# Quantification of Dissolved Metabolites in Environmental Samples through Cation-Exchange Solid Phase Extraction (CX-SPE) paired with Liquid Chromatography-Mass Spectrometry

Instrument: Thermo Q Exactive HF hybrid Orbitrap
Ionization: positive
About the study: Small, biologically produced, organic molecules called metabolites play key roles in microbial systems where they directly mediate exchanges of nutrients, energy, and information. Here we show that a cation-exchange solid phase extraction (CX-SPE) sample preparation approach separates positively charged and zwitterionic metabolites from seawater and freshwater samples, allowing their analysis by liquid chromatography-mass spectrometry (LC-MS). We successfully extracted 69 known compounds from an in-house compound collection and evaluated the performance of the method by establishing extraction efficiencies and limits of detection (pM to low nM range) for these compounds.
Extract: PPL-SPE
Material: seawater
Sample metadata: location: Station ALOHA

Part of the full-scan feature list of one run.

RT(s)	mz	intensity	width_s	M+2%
764	167.023	1.5e5	10	-
764	228.997	7.1e4	12	-
764	294.969	4.0e4	11	-
764	378.111	3.2e4	10	-
764	400.093	2.8e4	10	-
764	311.057	2.7e4	7	-
764	521.180	2.4e4	11	-
764	543.161	2.0e4	7	-
764	204.979	1.9e4	10	-
764	230.150	1.7e4	178	-
765	246.963	2.4e4	10	-
765	527.158	2.1e4	26	-
766	162.998	2.9e4	11	-
766	172.024	2.9e4	9	-
766	333.038	2.4e4	8	-
766	355.020	2.3e4	7	-
766	195.013	2.2e4	10	-
766	175.026	1.9e4	7	-
766	226.047	1.6e4	9	-
767	216.994	1.1e5	11	-
767	127.025	1.0e5	10	-
767	184.980	4.4e4	12	-
768	238.976	6.4e4	10	-
770	121.029	1.9e4	317	-
770	127.050	1.6e4	63	-
774	126.077	2.1e4	14	-
777	208.934	2.4e4	93	-
778	380.874	1.6e4	14	-
779	105.045	8.4e4	12	-
779	156.991	3.8e4	188	-
779	270.108	3.7e4	11	-
779	202.934	2.1e4	102	-
782	212.056	8.5e4	11	-
782	198.149	2.1e4	391	-
783	130.958	1.7e4	100	-
784	275.091	1.7e4	111	-
787	78.956	4.0e4	226	-
791	105.045	6.7e4	12	-
795	141.102	1.6e4	60	-
804	120.056	2.7e4	21	-
804	97.051	1.8e4	17	-
805	96.056	5.2e4	21	-
805	112.062	5.0e4	25	-
805	92.071	2.5e4	264	-
807	70.041	1.9e4	18	-
807	200.975	1.8e4	30	-
808	178.993	2.4e4	29	-
810	157.134	1.8e4	148	-
811	126.077	2.8e4	69	-
813	162.929	2.1e4	114	-
815	322.867	1.7e4	79	-
816	362.023	3.2e4	97	-
816	250.892	3.1e4	103	-
816	329.280	1.7e4	108	-
817	340.882	3.3e4	97	-
817	290.884	2.3e4	94	-
817	189.113	1.7e4	136	-
818	168.946	1.4e5	109	-
818	314.017	1.7e4	96	-
819	105.045	6.9e4	17	-
819	127.062	1.7e4	20	-
820	298.909	1.7e4	90	-
822	292.876	3.2e4	96	-
823	318.900	2.7e4	87	-
823	322.910	2.2e4	109	-
824	226.905	2.2e4	101	-
826	105.045	6.1e4	4	-
827	115.050	1.8e4	138	-
827	305.048	1.8e4	19	-
828	274.910	8.5e4	98	-
828	296.918	2.3e4	97	-
830	126.970	2.7e4	38	-
831	540.210	1.9e4	98	-
831	250.025	1.8e4	41	-
835	122.006	6.5e4	158	-
839	96.958	2.0e4	110	-
841	202.922	2.4e4	84	-
841	186.912	1.9e4	104	-
842	186.944	9.0e4	108	-
842	140.986	7.0e4	60	-
842	226.936	4.2e4	98	-
842	292.908	2.0e4	100	-
843	129.957	2.5e4	103	-
843	402.883	1.8e4	91	-
844	247.165	2.6e4	27	-
846	139.098	1.6e4	11	-
849	120.972	5.4e4	108	-
851	184.920	1.9e4	106	-
855	229.199	1.7e4	234	-
859	149.060	1.7e4	189	-
860	369.101	1.7e4	17	-
860	384.221	1.7e4	64	-
864	105.045	6.4e4	27	-
865	244.202	1.9e4	22	-
868	274.057	1.7e4	101	-
869	422.869	1.6e4	102	-
870	196.941	3.2e4	16	-
871	156.948	5.8e4	17	-
872	134.967	3.1e4	16	-
872	165.071	2.0e4	34	-
